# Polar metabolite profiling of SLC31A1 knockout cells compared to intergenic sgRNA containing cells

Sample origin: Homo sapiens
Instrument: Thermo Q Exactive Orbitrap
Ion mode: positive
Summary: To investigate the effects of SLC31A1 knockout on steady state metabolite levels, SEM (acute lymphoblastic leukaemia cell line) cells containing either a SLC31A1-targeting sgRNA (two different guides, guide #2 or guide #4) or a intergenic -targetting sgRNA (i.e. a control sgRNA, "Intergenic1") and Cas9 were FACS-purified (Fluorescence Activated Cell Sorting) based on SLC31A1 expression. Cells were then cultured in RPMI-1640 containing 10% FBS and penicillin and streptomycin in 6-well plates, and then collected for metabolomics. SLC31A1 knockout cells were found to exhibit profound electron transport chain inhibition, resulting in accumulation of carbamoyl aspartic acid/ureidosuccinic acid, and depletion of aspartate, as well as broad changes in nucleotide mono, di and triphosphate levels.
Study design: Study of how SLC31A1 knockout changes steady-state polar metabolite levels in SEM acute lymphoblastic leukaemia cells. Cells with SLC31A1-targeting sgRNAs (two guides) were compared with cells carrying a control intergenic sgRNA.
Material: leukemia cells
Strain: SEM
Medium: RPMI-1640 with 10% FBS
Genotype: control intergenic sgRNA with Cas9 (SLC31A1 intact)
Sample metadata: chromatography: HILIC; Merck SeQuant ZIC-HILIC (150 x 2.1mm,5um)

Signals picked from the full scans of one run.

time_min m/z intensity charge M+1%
1.60 84.620 1.8e6 - -
1.60 371.315 1.8e6 1 21
1.60 716.557 1.5e6 1 42
1.60 87.511 1.3e6 - -
1.61 338.341 3.4e7 1 22
1.61 810.598 2.0e7 1 50
1.61 758.566 1.8e7 1 48
1.61 164.079 1.1e7 - -
1.61 768.550 5.1e6 1 45
1.61 84.508 4.1e6 - -
1.61 730.536 3.3e6 1 45
1.61 87.399 2.5e6 - -
1.61 718.536 1.7e6 1 56
1.61 724.525 1.6e6 1 50
1.61 766.571 1.6e6 1 56
1.61 81.394 1.5e6 - -
1.61 794.565 1.4e6 1 58
1.61 226.180 1.3e6 - -
1.61 818.603 1.2e6 1 54
1.61 125.000 1.2e6 - -
1.63 732.552 3.1e7 1 46
1.63 784.582 1.0e7 1 51
1.63 812.613 8.6e6 - -
1.63 184.073 5.7e6 - -
1.63 836.611 5.4e6 1 55
1.63 774.597 4.6e6 - -
1.63 124.087 4.5e6 - -
1.63 796.618 4.1e6 1 52
1.63 707.539 3.4e6 1 25
1.63 768.587 2.7e6 1 45
1.63 85.076 2.3e6 - -
1.63 792.552 2.2e6 1 53
1.63 756.551 1.9e6 - -
1.63 354.336 1.4e6 1 25
1.63 793.591 1.4e6 - -
1.63 778.570 1.4e6 - -
1.63 312.326 1.4e6 - -
1.63 776.552 1.2e6 - -
1.65 760.582 8.2e7 1 48
1.65 786.598 5.3e7 1 49
1.65 789.617 2.2e7 - -
1.65 105.033 1.8e7 - -
1.65 746.567 8.5e6 1 48
1.65 675.674 3.4e6 1 51
1.65 77.038 3.4e6 - -
1.65 744.552 3.3e6 1 47
1.65 352.320 2.5e6 1 30
1.65 820.619 2.3e6 - -
1.65 766.535 2.1e6 - -
1.65 399.250 1.4e6 - -
1.65 839.631 1.2e6 1 77
1.67 343.153 3.5e7 1 20
1.67 336.326 4.2e6 1 23
1.67 149.052 3.1e6 - -
1.67 744.588 2.6e6 1 48
1.67 704.523 1.7e6 1 53
1.67 800.613 1.3e6 1 72
1.69 163.075 1.2e8 - -
1.69 393.285 2.5e7 1 24
1.69 376.259 1.8e7 1 22
1.69 360.180 1.3e7 1 21
1.69 746.604 6.3e6 1 47
1.69 718.572 4.1e6 1 43
1.69 772.582 3.5e6 - -
1.69 775.601 2.1e6 - -
1.69 772.618 1.9e6 1 51
1.69 720.586 1.6e6 1 40
1.69 816.642 1.3e6 - -
1.71 788.613 4.6e7 - -
1.71 703.573 1.6e7 1 49
1.71 706.536 6.8e6 - -
1.71 87.623 2.0e6 - -
1.71 701.555 1.7e6 1 47
1.73 790.620 6.3e6 - -
1.73 149.109 2.4e6 1 15
1.73 149.051 1.7e6 - -
1.73 106.036 1.7e6 - -
1.73 862.625 1.6e6 1 51
1.73 376.175 1.3e6 - -
1.73 814.684 1.2e6 1 59
1.75 332.149 1.2e8 1 20
1.75 118.065 5.4e7 1 9
1.75 105.033 2.6e7 1 6
1.75 442.036 1.9e7 1 19
1.75 77.038 5.2e6 1 10
1.75 470.068 2.6e6 1 25
1.75 774.634 2.3e6 - -
1.75 233.153 2.2e6 - -
1.75 753.559 1.8e6 1 52
1.75 267.195 1.2e6 - -
1.77 149.060 7.9e8 1 12
1.77 315.122 2.0e8 1 20
1.77 474.009 7.5e6 1 19
1.77 205.159 5.9e6 1 18
1.77 207.174 2.9e6 1 20
1.77 321.242 2.3e6 - -
1.77 406.999 1.9e6 - -
1.79 265.179 3.4e6 - -
1.79 813.680 2.3e6 - -
1.79 284.221 1.6e6 - -
1.81 149.055 4.6e6 - -
1.81 149.012 2.6e6 1 10
1.81 524.371 2.0e6 1 39
1.81 315.107 1.4e6 - -
1.82 260.164 5.4e6 1 17
1.82 311.185 5.1e6 1 20
1.82 303.231 2.0e6 1 24
1.82 319.226 1.9e6 - -
1.82 279.159 1.6e6 1 28
1.82 218.138 1.4e6 - -
1.84 98.071 1.7e6 - -
1.86 239.127 9.6e6 1 14
1.86 149.067 3.8e6 - -
1.86 337.104 3.1e6 1 25
1.86 149.069 2.1e6 - -
1.86 178.123 1.4e6 - -
1.86 191.164 1.3e6 - -
1.88 228.196 1.1e7 1 14
1.88 193.159 1.2e6 - -
1.88 211.169 1.1e6 - -
1.92 496.339 1.3e6 1 24
1.94 264.078 7.6e6 1 14
1.94 251.185 1.9e6 - -
1.94 378.987 1.7e6 1 16
1.96 211.096 1.1e7 1 10
1.98 176.070 1.3e7 1 10
2.00 160.043 2.2e7 1 6
2.00 335.105 2.1e7 1 16
2.00 124.087 5.2e6 - -
2.00 357.087 1.8e6 1 21
2.00 114.037 1.4e6 - -
2.02 250.063 1.5e6 - -
2.02 170.117 1.4e6 - -
2.02 216.196 1.3e6 - -
2.02 274.201 1.2e6 - -
2.07 343.295 1.6e6 1 18
2.09 226.180 2.6e7 1 14
2.09 244.190 1.0e7 1 14
2.09 124.087 5.6e6 - -
2.09 198.185 2.1e6 1 12
2.09 85.076 1.7e6 - -
2.09 180.174 1.7e6 1 12
2.13 135.101 3.5e6 1 8
2.13 252.069 2.0e6 1 16
2.13 236.047 1.3e6 1 14
2.15 459.067 1.4e7 1 24
2.19 212.164 4.2e6 1 16
2.19 230.175 1.3e6 - -
2.23 427.095 1.5e6 1 24
2.25 192.159 2.0e7 1 9
2.25 239.149 4.8e6 1 10
2.25 222.031 4.5e6 1 11
2.25 445.051 2.6e6 1 21
2.25 302.196 2.1e6 - -
2.25 245.222 1.7e6 - -
2.25 174.149 1.2e6 - -
2.27 239.139 4.0e6 1 13
2.31 140.082 1.3e6 - -
2.34 195.123 6.3e6 1 9
2.38 114.091 3.8e6 1 7
2.40 172.133 2.4e6 - -
2.46 167.081 2.7e6 1 8
2.46 239.066 1.7e6 1 12
2.48 172.133 3.6e6 - -
2.48 181.026 2.6e6 1 6
2.54 171.113 8.2e6 - -
2.58 127.039 3.4e6 1 6
2.60 151.096 3.1e6 - -
2.62 85.076 1.2e6 - -
2.65 151.096 3.9e6 1 6
2.81 171.113 8.4e6 - -
2.83 202.180 1.2e6 - -
2.87 155.081 4.1e6 - -
2.89 431.036 1.6e6 1 22
2.93 83.060 3.2e6 1 6
2.93 227.066 1.6e6 1 9
2.96 155.081 8.1e6 1 8
2.96 84.044 6.1e6 1 5
2.96 349.110 1.7e6 1 12
2.96 137.071 1.2e6 1 6
2.98 197.044 2.7e6 1 9
3.00 123.055 9.7e6 1 8
3.00 129.075 1.4e6 - -
3.02 212.095 1.9e7 1 8
3.02 171.113 9.5e6 1 9
3.06 104.070 3.2e6 - -
3.08 234.077 2.0e6 1 10
3.10 171.113 9.4e6 - -
3.10 144.982 2.1e6 - -
3.12 417.020 4.2e6 1 20
3.22 156.065 2.3e6 1 8
3.26 113.071 4.7e6 1 5
3.31 187.071 1.5e6 1 8
3.39 498.879 2.0e6 1 17
3.39 217.070 1.3e6 1 11
3.41 311.073 5.5e6 1 12
3.43 482.905 3.3e6 - -
3.45 127.039 1.5e7 1 7
3.45 289.091 9.8e6 1 14
3.49 170.081 4.3e6 - -
